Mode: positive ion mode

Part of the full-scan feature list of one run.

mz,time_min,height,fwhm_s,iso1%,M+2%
146.981,16.71,3.4e1,17,-,-
560.514,16.71,3.3e1,13,-,-
575.525,16.71,3.3e1,6,-,-
640.580,16.71,3.3e1,3,-,-
580.582,16.72,7.5e1,6,-,-
642.592,16.72,5.0e1,9,-,-
623.621,16.72,4.9e1,12,-,-
667.583,16.72,2.6e1,5,-,-
507.458,16.72,2.5e1,9,-,-
542.562,16.72,2.1e1,6,-,-
584.484,16.72,1.9e1,7,-,-
595.587,16.73,5.8e1,18,-,-
579.562,16.73,4.6e1,6,-,-
589.541,16.73,3.6e1,21,-,-
670.629,16.73,3.3e1,6,-,-
734.723,16.73,2.9e1,4,-,-
547.498,16.73,2.5e1,5,-,-
559.483,16.73,2.3e1,5,-,-
469.921,16.73,2.2e1,12,-,-
494.467,16.73,2.1e1,5,-,-
624.631,16.74,6.6e1,7,-,-
607.585,16.74,6.3e1,12,-,-
593.580,16.74,5.7e1,14,-,-
672.643,16.74,4.6e1,4,-,-
665.662,16.74,4.3e1,8,-,-
628.581,16.74,4.0e1,4,-,-
614.561,16.74,3.7e1,5,-,-
441.304,16.74,3.5e1,7,-,-
587.531,16.74,3.0e1,6,-,-
596.602,16.74,6.6e1,4,-,-
574.529,16.74,4.3e1,4,-,-
635.619,16.74,4.2e1,3,-,-
512.512,16.74,3.0e1,4,-,-
675.660,16.74,3.0e1,5,-,-
685.620,16.74,2.9e1,4,-,-
561.514,16.74,2.5e1,8,-,-
742.692,16.74,2.5e1,6,-,-
634.625,16.75,7.8e1,4,-,-
633.598,16.75,5.3e1,4,-,-
158.966,16.75,4.1e1,11,-,-
629.560,16.75,3.7e1,7,-,-
549.512,16.75,3.7e1,11,-,-
539.529,16.75,3.0e1,10,-,-
430.912,16.75,2.6e1,10,-,-
766.728,16.75,2.0e1,3,-,-
648.634,16.76,7.4e1,12,59,-
538.524,16.76,5.2e1,4,-,-
588.547,16.76,5.0e1,11,-,-
688.666,16.76,4.8e1,17,-,-
702.670,16.76,4.1e1,6,-,-
677.654,16.76,4.1e1,9,-,-
714.677,16.76,3.1e1,12,-,-
711.668,16.76,2.6e1,6,-,-
664.657,16.77,6.9e1,10,-,-
631.589,16.77,5.4e1,17,-,-
645.601,16.77,4.5e1,9,-,-
670.614,16.77,4.3e1,5,-,-
601.540,16.77,3.0e1,2,-,-
537.512,16.77,2.7e1,5,-,-
555.571,16.77,2.6e1,5,-,-
596.612,16.78,6.8e1,19,50,-
648.642,16.79,7.6e1,5,-,-
638.643,16.79,6.0e1,8,-,-
619.587,16.79,5.0e1,7,-,-
538.165,16.79,3.2e1,7,-,-
569.578,16.79,2.8e1,9,-,-
712.656,16.79,2.1e1,4,-,-
536.168,16.79,8.6e1,6,-,-
636.640,16.79,7.9e1,9,-,-
537.163,16.79,5.3e1,6,-,-
541.126,16.79,4.6e1,7,-,-
651.654,16.79,4.4e1,9,-,-
673.629,16.79,4.4e1,14,-,-
427.284,16.79,4.3e1,7,-,-
656.612,16.79,3.9e1,13,-,-
229.142,16.79,3.3e1,12,-,-
621.435,16.79,3.3e1,4,-,-
182.192,16.79,3.1e1,14,-,-
599.522,16.79,2.6e1,4,-,-
691.677,16.79,2.6e1,5,-,-
543.113,16.80,2.1e1,3,-,-
574.519,16.81,4.1e1,9,-,-
600.541,16.81,3.9e1,14,-,-
640.579,16.81,3.8e1,5,-,-
563.523,16.81,3.6e1,6,-,-
633.607,16.82,4.5e1,5,-,-
584.613,16.82,3.6e1,10,-,-
615.546,16.82,3.0e1,5,-,-
667.591,16.82,2.7e1,3,-,-
521.478,16.82,1.9e1,10,-,-
618.590,16.83,7.8e1,23,-,-
564.541,16.83,6.7e1,11,-,-
524.514,16.83,5.2e1,11,-,-
676.669,16.83,5.2e1,4,-,-
647.630,16.83,4.9e1,3,-,-
548.513,16.83,4.1e1,9,-,-
705.698,16.83,3.1e1,7,-,-
654.590,16.83,3.0e1,6,-,-
556.569,16.83,2.8e1,3,-,-
419.309,16.83,2.1e1,9,-,-
487.359,16.83,2.0e1,10,-,-
678.676,16.84,5.9e1,14,-,-
635.623,16.84,5.2e1,12,-,-
661.641,16.84,4.4e1,11,-,-
512.517,16.84,3.0e1,4,-,-
525.514,16.84,3.0e1,8,-,-
622.444,16.84,2.7e1,5,-,-
572.502,16.84,2.5e1,5,-,-
547.493,16.84,2.5e1,5,-,-
585.502,16.84,2.1e1,8,-,-
644.608,16.85,6.2e1,16,-,-
579.549,16.85,5.4e1,9,-,-
603.558,16.85,5.0e1,24,-,-
645.593,16.85,3.8e1,3,-,-
684.633,16.85,3.4e1,4,-,-
593.573,16.85,5.5e1,11,-,-
621.610,16.85,5.2e1,4,-,-
536.520,16.85,4.7e1,5,-,-
628.574,16.85,4.1e1,9,-,-
129.987,16.85,4.0e1,26,-,-
670.623,16.85,3.5e1,6,-,-
587.518,16.85,3.5e1,11,-,-
583.589,16.85,2.9e1,9,-,-
498.501,16.85,2.6e1,6,50,-
636.631,16.86,8.5e1,9,-,-
578.569,16.86,7.4e1,6,-,-
632.607,16.86,7.2e1,29,-,-
602.557,16.86,6.2e1,15,-,-
652.667,16.86,5.7e1,5,-,-
393.295,16.86,5.3e1,4,-,-
526.532,16.86,5.0e1,14,-,-
663.654,16.86,4.8e1,9,-,-
672.636,16.86,4.5e1,6,-,-
102.127,16.86,3.3e1,45,-,-
545.469,16.86,2.5e1,12,-,-
523.492,16.86,2.4e1,9,-,-
566.562,16.87,8.5e1,19,-,-
576.551,16.87,6.2e1,8,-,-
577.540,16.87,4.2e1,10,-,-
534.490,16.87,3.8e1,9,-,-
559.496,16.87,2.9e1,4,-,-
555.563,16.87,2.8e1,4,-,-
544.476,16.87,2.2e1,6,-,-
610.616,16.88,7.9e1,11,-,-
590.566,16.88,7.4e1,4,-,-
265.963,16.88,6.4e1,16,-,-
552.548,16.88,6.3e1,6,-,-
638.654,16.88,6.2e1,7,-,-
704.685,16.88,5.6e1,8,-,-
542.558,16.88,3.0e1,6,-,-
520.474,16.88,2.5e1,8,-,-
578.562,16.89,7.4e1,6,-,-
647.617,16.89,4.9e1,3,-,-
675.654,16.89,4.7e1,4,-,-
619.584,16.89,4.7e1,4,-,-
659.618,16.89,4.4e1,4,-,-
689.679,16.89,3.6e1,6,-,-
559.383,16.89,2.2e1,4,-,-
692.671,16.90,6.7e1,5,-,-
635.612,16.90,6.2e1,7,-,-
574.530,16.90,4.4e1,12,-,-
512.509,16.90,3.7e1,3,-,-
655.596,16.90,3.6e1,4,-,-
430.912,16.90,3.1e1,7,-,-
703.679,16.90,2.8e1,4,-,-
539.542,16.90,2.7e1,5,-,-
527.537,16.90,2.0e1,6,-,-
550.529,16.90,6.2e1,15,-,-
607.597,16.90,5.6e1,4,-,-
692.704,16.90,5.0e1,9,-,-
567.550,16.90,4.4e1,9,-,-
671.624,16.90,3.5e1,5,-,-
728.693,16.90,3.4e1,8,-,-
597.607,16.90,3.3e1,9,-,-
626.659,16.90,2.9e1,2,-,-
724.668,16.90,2.7e1,6,-,-
492.446,16.90,2.4e1,6,-,-
568.577,16.91,7.0e1,27,-,-
651.643,16.91,5.4e1,9,-,-
595.582,16.91,5.2e1,9,-,-
548.514,16.91,3.9e1,2,-,-
551.527,16.91,3.8e1,9,-,-
553.547,16.91,3.5e1,6,-,-
714.686,16.91,3.1e1,5,-,-
496.486,16.91,2.8e1,4,-,-
701.669,16.91,1.9e1,3,-,-
519.469,16.91,1.9e1,6,-,-
604.576,16.92,8.3e1,15,-,-
636.643,16.92,8.3e1,4,-,-
622.621,16.92,8.3e1,10,-,-
624.631,16.92,6.2e1,8,-,-
616.571,16.92,6.1e1,16,-,-
158.965,16.92,5.6e1,15,-,-
565.548,16.92,5.4e1,11,-,-
595.591,16.92,5.1e1,6,-,-
686.646,16.92,4.7e1,10,-,-
645.611,16.92,4.7e1,4,-,-
614.549,16.92,4.2e1,8,-,-
603.553,16.92,4.0e1,7,-,-
748.713,16.92,4.0e1,3,-,-
629.572,16.92,3.6e1,12,-,-
710.669,16.92,3.3e1,7,-,-
570.597,16.92,3.0e1,4,-,-
557.467,16.92,2.2e1,4,-,-
326.881,16.92,2.0e1,6,-,-
401.937,16.92,2.0e1,8,-,-
596.603,16.93,6.6e1,11,-,-
649.641,16.93,4.9e1,5,-,-
651.652,16.93,4.8e1,9,-,-
706.705,16.93,4.2e1,6,-,-
581.583,16.93,4.1e1,5,-,-
641.574,16.93,3.6e1,3,-,-
669.600,16.93,3.3e1,7,-,-
684.642,16.93,3.1e1,5,-,-
583.603,16.93,2.9e1,10,-,-
533.478,16.93,2.4e1,3,-,-
647.622,16.94,4.9e1,3,-,-
589.537,16.94,4.0e1,4,-,-
671.613,16.94,3.5e1,6,-,-
215.127,16.94,2.7e1,3,-,-
443.334,16.94,2.1e1,13,-,-
705.679,16.94,2.1e1,4,-,-
717.693,16.94,1.9e1,5,-,-
265.966,16.95,5.4e1,4,-,-
273.167,16.95,4.2e1,9,-,-
563.520,16.95,4.1e1,4,-,-
546.492,16.95,2.7e1,9,-,-
278.207,16.96,3.9e1,3,-,-
442.301,16.96,2.3e1,5,-,-
267.178,16.97,4.9e1,3,-,-
173.134,16.97,1.8e1,5,-,-
193.157,16.98,5.2e1,5,-,-
975.561,16.98,3.4e1,7,60,-
221.178,16.98,2.6e1,5,-,-
384.352,16.98,2.5e1,3,-,-
146.983,16.98,2.5e1,6,-,-
342.416,16.99,7.5e1,3,-,-
240.231,16.99,6.2e1,5,-,-
254.248,16.99,6.1e1,4,-,-
198.185,16.99,4.5e1,3,-,-
390.301,16.99,4.1e1,4,-,-
336.324,16.99,3.7e1,3,-,-
221.173,16.99,2.8e1,5,-,-
184.170,16.99,2.7e1,3,-,-
156.143,16.99,2.4e1,3,-,-
284.184,17.00,8.4e1,4,-,-
613.492,17.00,7.2e1,4,-,-
212.197,17.00,5.7e1,4,-,-
431.328,17.00,4.5e1,3,-,-
975.541,17.00,3.1e1,6,65,-
248.166,17.00,2.7e1,3,-,-
559.486,17.00,1.9e1,2,-,-
545.469,17.00,1.9e1,4,-,-
211.168,17.01,4.2e1,5,-,-
249.170,17.01,3.4e1,4,-,-
209.156,17.01,2.5e1,2,-,-
1027.554,17.02,7.6e1,7,66,-
627.556,17.02,2.6e1,4,-,-
682.615,17.02,2.1e1,4,-,-
614.543,17.03,6.5e1,5,-,-
663.658,17.03,4.5e1,3,-,-
560.504,17.03,4.2e1,4,-,-
565.543,17.03,3.7e1,4,-,-
718.717,17.03,3.1e1,3,-,-
968.610,17.03,2.8e1,5,-,-
567.556,17.04,3.9e1,4,-,-
1066.566,17.04,3.6e1,4,61,-
413.271,17.05,7.2e1,8,-,-
629.580,17.05,3.8e1,3,-,-
746.742,17.05,3.4e1,5,-,-
928.565,17.05,2.8e1,4,-,-
575.401,17.05,2.7e1,4,-,-
622.435,17.05,2.3e1,4,-,-
927.497,17.05,2.0e1,3,-,-
215.120,17.05,2.0e1,4,-,-
893.487,17.06,7.5e1,13,-,-
616.576,17.06,7.1e1,11,-,-
853.457,17.06,6.7e1,12,55,-
538.534,17.06,6.6e1,4,48,-
661.632,17.06,5.6e1,7,-,-
587.516,17.06,3.1e1,6,-,-
570.473,17.06,2.6e1,3,-,-
590.556,17.07,6.9e1,11,-,-
554.565,17.07,6.1e1,5,-,-
730.706,17.07,3.8e1,5,-,-
575.518,17.07,3.6e1,6,-,-
762.750,17.07,3.5e1,3,-,-
525.514,17.07,3.2e1,5,-,-
182.194,17.07,2.9e1,7,-,-
430.915,17.07,2.8e1,4,-,-
393.302,17.07,2.2e1,10,-,-
674.648,17.07,6.9e1,57,-,-
621.603,17.07,6.0e1,4,-,-
595.596,17.07,5.3e1,7,-,-
553.542,17.07,4.9e1,4,-,-
684.631,17.07,4.7e1,7,-,-
522.497,17.07,3.9e1,6,-,-
487.362,17.07,3.5e1,4,-,-
573.510,17.07,3.1e1,3,-,-
1001.507,17.07,2.5e1,5,-,-
727.677,17.07,2.1e1,3,-,-
860.602,17.07,2.1e1,6,-,-
593.579,17.08,6.2e1,16,-,-
722.697,17.08,5.6e1,3,-,-
565.536,17.08,4.7e1,4,-,-
718.700,17.08,4.1e1,2,-,-
575.528,17.08,3.8e1,6,-,-
512.518,17.08,3.7e1,9,-,-
744.713,17.08,3.6e1,4,-,-
625.643,17.08,3.6e1,4,-,-
537.507,17.08,3.5e1,3,-,-
549.505,17.08,3.4e1,8,-,-
535.496,17.08,2.9e1,3,-,-
681.706,17.08,2.6e1,4,-,-
443.325,17.09,6.6e1,19,-,-
560.515,17.09,4.9e1,5,-,-
683.625,17.09,4.8e1,5,-,-
583.593,17.09,3.9e1,6,-,-
546.494,17.09,3.7e1,6,-,-
597.621,17.09,3.5e1,7,-,-
619.422,17.09,2.6e1,3,-,-
585.515,17.09,2.6e1,3,-,-
514.526,17.09,2.3e1,5,-,-
566.892,17.09,1.9e1,4,-,-
623.620,17.10,6.3e1,10,-,-
567.563,17.10,5.5e1,7,-,-
591.557,17.10,5.2e1,5,-,-
747.535,17.10,4.0e1,8,-,-
572.506,17.10,3.9e1,9,-,-
355.285,17.10,2.4e1,6,-,-
545.478,17.10,2.0e1,6,-,-
663.458,17.11,8.6e1,7,58,28
664.453,17.11,5.5e1,6,44,-
675.646,17.11,5.2e1,7,-,-
701.658,17.11,4.6e1,9,-,-
643.581,17.11,4.3e1,2,-,-
551.532,17.11,3.7e1,7,-,-
697.651,17.11,3.7e1,3,-,-
304.974,17.11,3.5e1,12,-,-
520.486,17.11,3.3e1,11,-,-
362.931,17.11,2.9e1,5,-,-
509.486,17.11,2.8e1,10,-,-
689.169,17.11,2.7e1,3,-,-
772.756,17.11,2.2e1,5,-,-
103.958,17.11,1.9e1,7,-,-
624.642,17.12,8.2e1,11,-,-
609.595,17.12,6.7e1,6,-,-
635.619,17.12,6.7e1,6,-,-
742.493,17.12,5.8e1,5,63,-
556.558,17.12,4.1e1,7,-,-
756.722,17.12,2.6e1,8,-,-
457.304,17.12,1.9e1,6,-,-
602.558,17.12,7.6e1,19,-,-
548.509,17.12,5.6e1,8,-,-
668.625,17.12,5.5e1,4,-,-
526.539,17.12,3.9e1,3,-,-
537.516,17.12,3.8e1,4,-,-
726.679,17.12,3.5e1,3,-,-
859.612,17.12,3.2e1,5,-,-
547.490,17.12,3.0e1,6,-,-
146.977,17.12,2.7e1,5,-,-
672.639,17.13,6.3e1,9,-,-
642.583,17.13,6.0e1,6,-,-
601.536,17.13,4.2e1,5,-,-
229.141,17.13,3.8e1,28,-,-
715.691,17.13,3.2e1,5,-,-
186.148,17.13,2.6e1,8,-,-
758.728,17.13,2.5e1,4,-,-
507.464,17.13,2.1e1,4,-,-
519.464,17.13,2.1e1,6,-,-
688.663,17.14,6.9e1,17,-,-
570.592,17.14,4.4e1,10,-,-
522.490,17.14,4.4e1,5,-,-
657.591,17.14,4.1e1,7,-,-
546.503,17.14,4.1e1,9,-,-
539.526,17.14,4.0e1,8,-,-
685.203,17.14,3.7e1,5,-,-
760.732,17.14,3.4e1,5,-,-
362.925,17.14,3.3e1,7,-,-
641.572,17.14,2.8e1,6,-,-
542.559,17.14,2.6e1,4,-,-
634.864,17.14,2.0e1,5,-,-
729.713,17.14,2.0e1,5,-,-
564.546,17.15,8.8e1,25,-,-
568.575,17.15,8.1e1,22,-,-
652.662,17.15,8.0e1,10,-,-
607.589,17.15,7.6e1,18,-,-
649.628,17.15,6.5e1,8,-,-
524.515,17.15,5.2e1,10,-,-
551.526,17.15,5.0e1,21,-,-
622.444,17.15,5.0e1,4,-,-
611.624,17.15,4.5e1,10,-,-
599.525,17.15,3.2e1,7,-,-
653.691,17.15,2.8e1,4,-,-
627.669,17.15,1.9e1,4,-,-
540.548,17.16,5.8e1,11,-,-
702.684,17.16,5.8e1,4,-,-
574.535,17.16,5.6e1,11,-,-
617.573,17.16,5.4e1,11,-,-
273.166,17.16,5.4e1,10,-,-
